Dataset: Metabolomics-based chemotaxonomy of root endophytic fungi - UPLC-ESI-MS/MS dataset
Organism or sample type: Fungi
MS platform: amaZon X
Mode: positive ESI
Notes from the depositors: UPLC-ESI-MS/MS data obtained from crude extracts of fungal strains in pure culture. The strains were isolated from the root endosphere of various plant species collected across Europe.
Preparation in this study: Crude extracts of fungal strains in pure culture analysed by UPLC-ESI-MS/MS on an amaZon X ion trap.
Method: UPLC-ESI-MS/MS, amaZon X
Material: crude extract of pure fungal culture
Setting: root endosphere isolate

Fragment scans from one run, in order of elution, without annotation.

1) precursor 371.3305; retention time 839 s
<mz>129.0928 259.1089 147.0667 241.0295 111.1112 240.2775 260.1091</mz>
<rel>100 88 61 39 38 8 3</rel>

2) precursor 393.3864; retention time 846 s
<mz>281.1653 149.0242 279.0654 200.1153 282.1424 372.7095 375.2767 260.7734 149.9834 212.9592 280.0600 225.8987 266.3037 278.7742 267.0294 327.1468 114.0841 377.3190 306.9905 332.3658 195.1800 166.9678 242.3032 209.0604 283.1465 168.0764 367.2091 170.0123 147.0777 269.2090 267.3099 323.2590 240.0215 262.0533 335.3193 333.0532</mz>
<rel>100 44 31 15 12 10 8 8 8 7 7 7 7 6 6 6 6 6 5 5 5 5 4 4 4 4 4 4 4 4 4 4 4 4 3 3</rel>

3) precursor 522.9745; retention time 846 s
<mz>298.3221 270.3307 461.0620 296.2684 448.4594 481.1801</mz>
<rel>100 84 5 4 3 3</rel>

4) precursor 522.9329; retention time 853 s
<mz>298.3556 270.3296 255.1281 419.3038 271.2921 503.4027 296.3445 504.4093 464.3055 420.2702 360.1449 393.3669 283.1282 458.3051 197.2030 479.3905 291.2215 403.3134 439.3631 376.3327 462.2583 453.2041 474.2754 345.2387 252.1289 483.1737 465.2131</mz>
<rel>100 94 28 10 10 9 7 7 6 6 5 5 5 4 4 4 4 4 4 4 4 4 3 3 3 3 3</rel>

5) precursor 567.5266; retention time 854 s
<mz>313.1735 565.4423 549.3594 255.1436 548.5110 314.1713 271.1534 454.4171 550.3967 316.3479 547.3003 531.4421 335.1824 312.3242 551.3075 342.3956 339.2634 256.1823 395.2340 421.1589 526.1498 509.3915 273.2059 551.6490 525.1738 455.4950 328.2973 527.8343 463.2982 295.2355 296.2614 548.1801 521.2300 481.2116 477.3566 505.3722</mz>
<rel>100 40 30 30 26 22 21 15 13 10 9 8 8 7 7 7 7 6 6 6 5 5 5 5 5 5 5 5 5 4 4 4 4 4 4 4</rel>

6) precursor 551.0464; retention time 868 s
<mz>298.3441 491.3248 299.3442 296.2971 255.1267 533.3997 492.3466 297.0901 433.3657 461.3017 439.3418 425.3318 343.1587 549.3547 479.2592 463.3365 510.3232 448.3983</mz>
<rel>100 29 20 8 8 8 7 7 5 5 5 5 5 5 4 4 3 3</rel>

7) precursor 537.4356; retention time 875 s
<mz>255.1200 433.3202 374.2615 197.1052 434.3236 375.3310 256.1671 373.2595 477.2135 417.3199 213.0945 475.3356 520.5709 418.3235 491.2339 298.3669 305.2073</mz>
<rel>100 50 29 19 15 13 12 10 7 7 6 5 4 4 4 3 3</rel>

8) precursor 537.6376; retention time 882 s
<mz>255.1218 197.1399 256.1569 213.1091 491.3956</mz>
<rel>100 13 10 9 3</rel>

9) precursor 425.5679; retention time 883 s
<mz>408.3869 407.2474 173.9742 268.2405 258.8447 198.2518 367.1154 140.1469 255.1461 366.1781 383.2202 241.2092 325.0532 339.1197 226.1211 141.1469 269.3340 255.7408 366.3702 231.8970 138.0520 409.0218 282.2731 324.3351 307.2719 265.1571 309.3045 368.4304 184.1780 201.2449 334.3968 171.2092 244.0858 389.2096 396.4289 247.0611</mz>
<rel>100 56 48 39 39 38 33 32 29 27 27 27 26 26 26 26 25 24 24 23 23 23 21 21 20 19 18 18 17 17 16 15 15 15 15 14</rel>

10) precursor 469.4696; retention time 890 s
<mz>467.3454 385.2824 339.2092 451.2815 450.3683 329.1922 270.2646 434.2545 283.1562 328.2330 452.3307 406.2556 337.1362 412.2408 312.3367 449.3137 405.2847 414.2718 217.0905 327.2100 427.7888 450.8957 311.1215 426.2924 335.1836 379.2316 407.1875 392.2397 300.2163 448.3177 359.2259 325.2839 155.0656 308.2895 415.5048 342.1386</mz>
<rel>100 21 20 20 16 16 14 14 13 12 11 10 9 9 9 9 8 8 8 7 7 7 7 6 6 6 6 6 6 5 5 5 5 5 5 5</rel>

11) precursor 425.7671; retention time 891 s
<mz>308.3539 392.4158 394.3817 350.3925 407.3614 368.3829 408.3065 390.4276 280.3488 379.1924 348.3315 407.0286 376.2563 154.1229 315.1610 340.0834 333.3266 334.3397 365.1089 255.1080 401.9747 369.1689 366.2587 409.2267 399.2407 294.3663 395.4572 378.0848 256.1232 292.2240 367.2951 376.4139 203.9284 375.2718 301.2712 351.3094</mz>
<rel>100 89 70 58 52 41 33 33 30 29 29 26 23 22 21 18 18 16 16 14 14 13 12 12 10 10 10 10 9 9 9 9 9 9 9 8</rel>

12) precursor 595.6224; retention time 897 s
<mz>313.1859 255.1390 271.1273 314.1909 256.1815</mz>
<rel>100 27 16 16 4</rel>

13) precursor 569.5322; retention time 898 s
<mz>313.1691 255.1248 314.2159 271.1281 256.1086</mz>
<rel>100 29 17 14 3</rel>

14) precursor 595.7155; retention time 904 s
<mz>313.1825 255.1470 314.1717 271.1630 272.1088</mz>
<rel>100 31 19 17 3</rel>

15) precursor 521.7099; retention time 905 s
<mz>461.3334 239.0749 462.2704 463.3232 512.7500 151.0506 502.3349 503.2838 403.3611 240.0141 389.3201 460.2967 295.2545 481.2418 296.0858 420.4142 419.1560 502.5456 253.1718 195.1187</mz>
<rel>100 34 17 9 7 6 5 5 5 4 4 4 4 4 4 3 3 3 3 3</rel>

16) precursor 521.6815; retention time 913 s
<mz>461.3109 239.0940 502.4139 409.3559 462.3825 503.3970 151.0672 298.2686 335.1189 263.2676 463.3960 363.3319 240.1091 505.4595 308.2285 277.2251 504.2837 185.1322 463.1810 249.1273 333.2408 254.1834 405.3351 377.3051 403.3293 270.3036 460.3276 200.2390 194.9281 476.3344 235.2027 351.3715 350.2421 503.6158 419.2962 418.2402</mz>
<rel>100 46 29 29 28 20 19 17 15 15 15 15 15 15 12 12 12 11 11 10 10 10 10 9 9 9 9 9 9 9 8 8 8 8 8 7</rel>

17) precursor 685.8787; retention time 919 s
<mz>515.2819 389.2094 470.3970 253.2407 430.1161 639.1469 625.1485 668.6851 683.5129 405.1809 501.2981 529.3346 426.9604 333.1467 437.3314 301.2406 623.3663 640.3661 649.2717 555.2723 669.3359 430.8655 427.2483 428.8964 642.3274 579.5215 534.4279 489.2744 513.4581 617.6472 612.1130 629.2721 281.2403 668.4554 432.2052 683.7525</mz>
<rel>100 94 51 41 39 35 31 28 28 28 25 23 22 21 21 20 19 19 18 17 16 15 15 15 14 14 13 12 12 11 9 9 8 4 4 4</rel>

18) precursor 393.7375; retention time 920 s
<mz>268.1598 269.1628 267.1554 335.2159 251.1941 211.1737 309.1584 199.0984 270.1332 336.2554 375.3155 173.1387 253.2294 323.2098 249.1692 265.1860 283.0706 252.1677</mz>
<rel>100 36 28 13 10 9 9 9 6 5 5 4 4 4 4 4 3 3</rel>

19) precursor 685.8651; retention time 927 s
<mz>515.3303 431.2813 667.3181 429.2392 371.2088 553.0248 611.4919 649.4284 514.3657 600.2572 684.3466 583.3967 524.1486 427.3032 613.4902 598.3971 550.4918 579.3343 630.2716 616.4976 416.2719 682.4404 647.5848 547.3347 376.0847 457.2093 437.1673 616.2747 648.2715 663.7534 329.0215 667.6633 430.1756 409.3343 585.3344 487.3657</mz>
<rel>100 58 40 35 22 21 20 17 16 16 15 15 14 14 14 13 13 13 13 13 12 12 11 10 10 10 10 9 9 9 9 8 8 8 8 7</rel>

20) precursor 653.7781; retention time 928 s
<mz>371.2180 313.1832 372.2223 329.1842 271.1474 317.1934 314.1589 330.1714 373.1913</mz>
<rel>100 33 27 19 9 7 4 4 3</rel>

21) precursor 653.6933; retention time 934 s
<mz>371.2107 313.1786 372.2372 329.2031 317.2017 271.1299 314.2079 651.5870 373.2428 330.1772</mz>
<rel>100 27 19 16 16 6 5 4 4 4</rel>

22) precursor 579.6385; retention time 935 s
<mz>519.3990 297.1769 520.3806 467.2747 518.3385 239.1227 521.3536 375.0633 560.4929 561.4313 333.1818 298.1389 365.2686 305.1078 469.2841 562.3214 465.2617 385.2097 563.4194 461.3262 237.1669 338.1420 533.2199 516.5219 326.3812 478.3907 331.2200 477.3290 435.3197 561.0718 522.3727 277.2067 252.2603 532.3593 310.1772 517.2024</mz>
<rel>100 64 32 12 12 11 10 10 9 8 8 7 7 7 7 6 6 6 6 5 5 5 5 5 5 5 5 5 5 4 4 4 4 4 4 4</rel>

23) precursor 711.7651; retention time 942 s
<mz>429.2554 371.2303 430.2824 387.2161 329.2134 372.2306 664.3347 388.1918 431.2629</mz>
<rel>100 30 22 16 8 6 5 4 3</rel>

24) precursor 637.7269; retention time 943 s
<mz>577.3923 355.1981 578.3789 519.3943 297.1699 356.1704 295.1630 520.4207 579.3420 253.1139 296.1489 313.1368 237.1228</mz>
<rel>100 63 44 19 12 12 12 8 7 5 4 4 3</rel>

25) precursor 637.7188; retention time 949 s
<mz>577.3961 355.1915 578.3867 519.3605 356.1979 297.1869 295.1840 579.3721 520.4221 313.1663</mz>
<rel>100 43 36 13 12 11 10 8 6 5</rel>

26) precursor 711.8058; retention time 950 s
<mz>429.2758 430.2552 371.2525 387.2064 709.4540 329.1876 431.2932 372.2100 664.3969 388.2131</mz>
<rel>100 28 25 19 7 6 5 5 4 3</rel>

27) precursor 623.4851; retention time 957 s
<mz>621.4721 325.1392 349.1476 565.3599</mz>
<rel>100 3 3 3</rel>

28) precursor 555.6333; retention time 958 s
<mz>519.3573 520.3602 461.3603 521.3782 273.0753 462.3393 237.1740</mz>
<rel>100 31 22 7 5 4 3</rel>

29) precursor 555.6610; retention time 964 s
<mz>519.3719 520.3508 461.3340 521.3398 237.1592 273.0903 327.1694 462.3167</mz>
<rel>100 34 14 7 4 4 3 3</rel>

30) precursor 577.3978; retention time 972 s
<mz>535.3600 295.1862 575.3447 536.3702 253.1519 296.2135 237.1425 558.4680 537.3306 559.3246</mz>
<rel>100 49 32 30 13 12 10 5 4 3</rel>
